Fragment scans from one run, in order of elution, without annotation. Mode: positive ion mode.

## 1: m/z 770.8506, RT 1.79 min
90.9771 / 0.127, 158.9640 / 0.181, 226.9513 / 1.000, 294.9388 / 0.052, 362.9260 / 0.197, 430.9137 / 0.082

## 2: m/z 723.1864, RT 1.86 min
189.0069 / 0.034, 219.0179 / 0.061, 240.0225 / 0.079, 243.0181 / 0.037, 261.0280 / 0.561, 273.0288 / 0.032, 279.0386 / 0.207, 291.0393 / 0.146, 321.0491 / 0.433, 333.0498 / 0.067
351.0594 / 0.159, 381.0699 / 0.423, 399.0809 / 0.534, 441.0906 / 1.000

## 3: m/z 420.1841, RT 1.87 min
84.9611 / 0.034, 111.0497 / 0.033, 317.1204 / 0.223, 333.1152 / 1.000, 420.1842 / 0.417

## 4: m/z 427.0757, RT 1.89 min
158.9972 / 0.060, 170.9961 / 0.084, 189.0069 / 0.107, 201.0068 / 0.149, 219.0175 / 0.133, 237.0285 / 0.063, 243.0175 / 0.186, 261.0280 / 1.000, 265.0222 / 0.128, 273.0281 / 0.083
279.0384 / 0.536, 291.0390 / 0.152, 321.0493 / 0.298, 427.0756 / 0.135

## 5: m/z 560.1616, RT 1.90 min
185.0421 / 0.099, 203.0524 / 0.125, 218.0457 / 0.239, 365.1051 / 1.000

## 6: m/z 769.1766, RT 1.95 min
259.0599 / 1.000, 271.0583 / 0.063, 299.0545 / 0.114, 312.9157 / 0.053, 379.0808 / 0.267, 393.0955 / 0.086, 421.0916 / 0.780, 447.0743 / 0.062, 465.0809 / 0.163, 477.0816 / 0.089
599.1168 / 0.080, 617.1302 / 0.109, 747.1840 / 0.054, 769.1757 / 0.214

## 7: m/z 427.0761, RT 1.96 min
158.9964 / 0.069, 170.9967 / 0.141, 189.0072 / 0.108, 201.0074 / 0.117, 219.0170 / 0.139, 237.0276 / 0.073, 243.0174 / 0.192, 261.0280 / 1.000, 265.0240 / 0.177, 273.0284 / 0.101
279.0388 / 0.621, 291.0389 / 0.222, 321.0495 / 0.306, 427.0750 / 0.136

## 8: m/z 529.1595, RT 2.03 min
167.9216 / 0.044, 310.6953 / 0.044, 321.1026 / 0.053, 339.1132 / 0.215, 345.1031 / 0.063, 357.1223 / 0.116, 363.1111 / 0.352, 381.1223 / 0.574, 392.0536 / 0.043, 483.1519 / 0.433
501.1644 / 1.000, 529.1588 / 0.823

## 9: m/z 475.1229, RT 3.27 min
53.0278 / 0.013, 89.9038 / 0.016, 255.0163 / 0.022, 270.8154 / 0.018, 277.6907 / 0.020, 313.0676 / 0.199, 317.0274 / 0.020, 393.0473 / 0.028, 411.0584 / 0.025, 429.0710 / 0.110
459.3800 / 0.018, 475.1211 / 1.000

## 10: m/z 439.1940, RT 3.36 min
144.1850 / 0.045, 317.0840 / 0.893, 439.1935 / 1.000

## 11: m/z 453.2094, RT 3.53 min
77.9804 / 0.030, 139.0389 / 0.236, 165.0544 / 0.165, 286.9880 / 0.039, 453.2089 / 1.000

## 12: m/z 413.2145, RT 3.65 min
185.0424 / 0.020, 251.1252 / 0.117, 352.3587 / 0.012, 413.2188 / 1.000

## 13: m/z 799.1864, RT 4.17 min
123.0442 / 0.278, 137.0234 / 0.123, 163.0388 / 0.525, 179.0338 / 1.000, 247.0594 / 0.225, 289.0703 / 0.984, 313.0700 / 0.140, 323.0544 / 0.144, 341.0647 / 0.180, 391.0811 / 0.070
409.0909 / 0.241, 433.0904 / 0.288, 451.1040 / 0.297, 611.1165 / 0.081

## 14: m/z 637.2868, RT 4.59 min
164.0706 / 0.034, 289.0825 / 0.026, 305.1139 / 0.031, 382.1725 / 0.021, 406.1756 / 0.028, 408.1915 / 0.048, 426.2010 / 0.030, 428.1818 / 0.027, 452.1815 / 0.503, 482.1921 / 0.257
561.2679 / 0.025, 589.2684 / 0.029, 607.2760 / 0.612, 637.2864 / 1.000

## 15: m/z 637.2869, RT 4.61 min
164.0710 / 0.027, 305.1143 / 0.039, 382.1762 / 0.016, 406.1743 / 0.026, 408.1931 / 0.041, 426.2017 / 0.020, 428.1797 / 0.018, 452.1813 / 0.492, 468.1773 / 0.017, 482.1917 / 0.252
561.2730 / 0.022, 589.2659 / 0.026, 607.2759 / 0.627, 637.2864 / 1.000

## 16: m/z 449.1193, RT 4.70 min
259.0712 / 0.287, 287.0661 / 1.000, 421.1256 / 0.023, 449.1193 / 0.573

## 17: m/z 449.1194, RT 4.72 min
79.0035 / 0.012, 85.0293 / 0.019, 97.0291 / 0.013, 185.0418 / 0.017, 187.8241 / 0.015, 229.9546 / 0.012, 258.1231 / 0.014, 259.0710 / 0.292, 287.0661 / 1.000, 287.1260 / 0.065
297.0397 / 0.015, 329.0683 / 0.013, 363.2646 / 0.013, 449.1188 / 0.642

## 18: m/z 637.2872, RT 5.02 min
261.0871 / 0.752, 305.1131 / 0.859, 313.0700 / 0.320, 331.0923 / 1.000, 398.1706 / 0.501, 426.2013 / 0.323, 444.2109 / 0.242, 452.1808 / 0.525, 468.1781 / 0.440, 470.1929 / 0.203
482.1923 / 0.410, 500.2032 / 0.255, 589.2660 / 0.344, 607.2739 / 0.262

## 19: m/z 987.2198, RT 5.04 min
98.9144 / 0.038, 139.0388 / 0.063, 163.0391 / 0.793, 181.0494 / 0.106, 297.0754 / 0.090, 303.0500 / 1.000, 337.3876 / 0.091, 635.0767 / 0.048, 916.8308 / 0.064

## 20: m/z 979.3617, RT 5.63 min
95.0496 / 0.014, 336.7681 / 0.019, 341.2139 / 0.019, 377.0304 / 0.020, 380.1974 / 0.020, 426.2017 / 0.236, 456.2138 / 0.020, 606.2441 / 0.218, 636.2535 / 0.060, 668.3190 / 0.019
786.2862 / 0.920, 816.2971 / 1.000, 842.2725 / 0.029, 979.3473 / 0.082

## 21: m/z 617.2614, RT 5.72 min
162.0549 / 0.029, 259.1453 / 0.015, 380.1968 / 0.027, 382.2123 / 0.269, 408.1906 / 0.014, 410.2063 / 0.013, 426.2021 / 1.000, 436.1872 / 0.012, 452.1817 / 0.045, 456.2129 / 0.478
464.1841 / 0.028, 482.1941 / 0.027, 587.2499 / 0.507, 617.2603 / 0.714

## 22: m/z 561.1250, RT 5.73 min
83.9846 / 0.054, 96.1101 / 0.059, 96.9191 / 0.051, 100.9236 / 0.055, 124.9918 / 0.053, 134.0350 / 0.060, 179.2229 / 0.059, 313.0706 / 1.000, 373.0868 / 0.062, 517.2059 / 0.118

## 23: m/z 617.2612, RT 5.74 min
162.0548 / 0.029, 235.1081 / 0.056, 380.1980 / 0.031, 382.2126 / 0.223, 410.2082 / 0.063, 426.2021 / 1.000, 436.1880 / 0.038, 452.1808 / 0.045, 456.2127 / 0.552, 464.1822 / 0.025
482.1918 / 0.036, 573.2731 / 0.022, 587.2498 / 0.609, 617.2605 / 0.852

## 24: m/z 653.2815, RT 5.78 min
178.2247 / 0.018, 211.1324 / 0.019, 227.1280 / 0.025, 231.8294 / 0.021, 251.1025 / 1.000, 277.0807 / 0.116, 361.2592 / 0.017, 410.2077 / 0.031, 414.1657 / 0.904, 472.2078 / 0.076
490.2191 / 0.047, 498.1907 / 0.025, 623.5298 / 0.018, 625.6557 / 0.019

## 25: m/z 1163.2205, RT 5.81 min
371.0443 / 0.132, 389.0543 / 1.000, 407.0647 / 0.580, 413.0555 / 0.084, 431.0626 / 0.365, 467.0672 / 0.149, 485.0748 / 0.137, 497.0749 / 0.166, 515.0872 / 0.286, 539.0865 / 0.912
557.0966 / 0.356, 667.1119 / 0.226, 685.1266 / 0.215, 871.1744 / 0.146

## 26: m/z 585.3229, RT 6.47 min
165.0883 / 0.407, 177.0885 / 0.209, 185.2171 / 0.025, 195.0988 / 1.000, 207.0988 / 0.517, 241.1408 / 0.048, 253.1404 / 0.032, 269.1341 / 0.031, 271.1516 / 0.094, 283.1515 / 0.384
301.1629 / 0.073, 337.3907 / 0.030, 359.2024 / 0.027, 423.8671 / 0.025

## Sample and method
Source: Neoblechnum brasiliense
Acquired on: Orbitrap Fusion
Material: leaf
Setting: botanical garden, adult live plants
Project: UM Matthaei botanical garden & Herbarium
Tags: Plant peptides
